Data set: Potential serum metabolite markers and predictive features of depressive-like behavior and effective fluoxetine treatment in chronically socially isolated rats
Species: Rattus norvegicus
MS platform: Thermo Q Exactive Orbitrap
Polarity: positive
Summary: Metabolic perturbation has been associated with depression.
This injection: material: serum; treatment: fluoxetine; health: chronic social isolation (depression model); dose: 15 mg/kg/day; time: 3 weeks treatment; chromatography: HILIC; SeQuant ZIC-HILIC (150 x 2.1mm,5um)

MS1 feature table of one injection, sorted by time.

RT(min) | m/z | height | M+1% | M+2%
7.01 | 728.5567 | 1.9e5 | - | -
7.01 | 890.5733 | 1.7e5 | 48 | -
7.01 | 754.5353 | 8.9e4 | - | -
7.07 | 102.0660 | 1.5e6 | - | -
7.07 | 876.5573 | 1.3e6 | 46 | -
7.07 | 742.5359 | 1.1e6 | 42 | -
7.07 | 599.5022 | 5.7e5 | 39 | -
7.07 | 754.5697 | 4.9e5 | 45 | 20
7.07 | 859.5304 | 2.3e5 | 45 | -
7.07 | 468.3679 | 1.4e5 | - | -
7.07 | 242.0936 | 1.3e5 | - | -
7.07 | 820.5826 | 8.2e4 | - | -
7.07 | 613.5180 | 7.1e4 | 52 | -
7.07 | 810.6333 | 6.8e4 | - | -
7.07 | 84.0609 | 5.2e4 | - | -
7.07 | 782.5311 | 3.6e4 | - | -
7.13 | 301.1386 | 1.4e6 | - | -
7.13 | 275.1746 | 7.5e5 | 20 | -
7.13 | 444.3676 | 5.2e5 | - | -
7.13 | 258.1693 | 4.3e5 | - | -
7.13 | 442.3517 | 4.0e5 | 28 | -
7.13 | 796.5829 | 3.3e5 | 54 | 17
7.13 | 440.3360 | 2.2e5 | - | -
7.13 | 601.5177 | 2.1e5 | 52 | -
7.13 | 730.5714 | 1.9e5 | 38 | -
7.13 | 85.0669 | 1.4e5 | - | -
7.13 | 794.5668 | 1.4e5 | 45 | -
7.13 | 702.5410 | 1.3e5 | - | -
7.13 | 861.5436 | 9.4e4 | 53 | -
7.13 | 758.6036 | 9.2e4 | - | -
7.13 | 738.5046 | 6.8e4 | - | -
7.13 | 822.5975 | 4.2e4 | - | -
7.13 | 100.0392 | 3.6e4 | - | -
7.19 | 852.5572 | 1.6e6 | 50 | 20
7.19 | 84.0572 | 1.5e6 | - | -
7.19 | 880.5884 | 1.3e6 | 38 | 14
7.19 | 84.0806 | 1.2e6 | 7 | -
7.19 | 279.1696 | 1.2e6 | - | -
7.19 | 294.1689 | 8.6e5 | - | -
7.19 | 575.5020 | 6.4e5 | 45 | -
7.19 | 116.1062 | 5.8e5 | - | -
7.19 | 192.1590 | 5.8e5 | 12 | -
7.19 | 83.0643 | 5.7e5 | - | -
7.19 | 885.5463 | 5.3e5 | 57 | -
7.19 | 603.5336 | 5.1e5 | 36 | -
7.19 | 354.2264 | 4.8e5 | - | -
7.19 | 835.5309 | 4.7e5 | 46 | 24
7.19 | 330.2265 | 3.4e5 | 18 | -
7.19 | 416.3360 | 3.3e5 | - | -
7.19 | 134.0809 | 2.6e5 | - | -
7.19 | 292.1571 | 2.5e5 | - | -
7.19 | 247.1671 | 2.5e5 | - | -
7.19 | 857.5144 | 2.4e5 | 56 | -
7.19 | 414.3203 | 2.1e5 | - | -
7.19 | 87.0914 | 2.0e5 | - | -
7.19 | 625.5176 | 1.9e5 | 48 | -
7.19 | 863.5620 | 1.7e5 | 67 | -
7.19 | 83.0803 | 1.5e5 | - | -
7.19 | 146.1172 | 1.5e5 | - | -
7.19 | 577.5176 | 1.1e5 | - | -
7.19 | 866.5721 | 9.0e4 | - | -
7.19 | 465.2046 | 8.6e4 | - | -
7.19 | 83.0764 | 7.8e4 | - | -
7.19 | 61.0413 | 7.1e4 | - | -
7.19 | 325.1749 | 6.9e4 | - | -
7.19 | 134.0598 | 4.3e4 | - | -
7.24 | 267.1155 | 8.0e5 | 17 | -
7.24 | 386.2891 | 2.5e5 | - | -
7.24 | 772.5825 | 2.3e5 | 61 | -
7.24 | 168.1379 | 1.3e5 | - | -
7.24 | 369.3518 | 4.7e4 | - | -
7.24 | 98.0962 | 4.7e4 | - | -
7.30 | 266.1380 | 1.6e6 | - | -
7.30 | 340.1018 | 1.5e6 | 17 | -
7.30 | 99.0803 | 8.6e5 | - | -
7.30 | 318.1241 | 6.6e5 | - | -
7.30 | 88.0755 | 4.3e5 | - | -
7.30 | 342.3356 | 4.3e5 | 28 | -
7.30 | 202.1433 | 3.4e5 | - | -
7.30 | 388.3047 | 2.6e5 | - | -
7.30 | 294.0997 | 2.1e5 | - | -
7.30 | 83.0519 | 2.0e5 | - | -
7.30 | 192.0685 | 1.5e5 | - | -
7.30 | 200.1642 | 1.3e5 | - | -
7.30 | 164.0702 | 1.2e5 | - | -
7.30 | 170.0808 | 1.1e5 | - | -
7.30 | 883.5283 | 9.6e4 | - | -
7.30 | 152.0703 | 8.0e4 | - | -
7.30 | 276.0895 | 7.9e4 | - | -
7.30 | 124.0755 | 7.6e4 | - | -
7.30 | 60.0808 | 6.0e4 | - | -
7.30 | 82.0526 | 4.4e4 | - | -
7.30 | 107.0602 | 3.9e4 | - | -
7.30 | 132.5310 | 3.0e4 | - | -
7.35 | 174.1234 | 1.5e6 | 5 | -
7.35 | 245.1853 | 1.3e6 | 12 | -
7.35 | 110.0198 | 9.4e5 | - | -
7.35 | 328.2108 | 5.7e5 | - | -
7.35 | 101.0789 | 5.0e5 | - | -
7.35 | 261.1226 | 3.2e5 | - | -
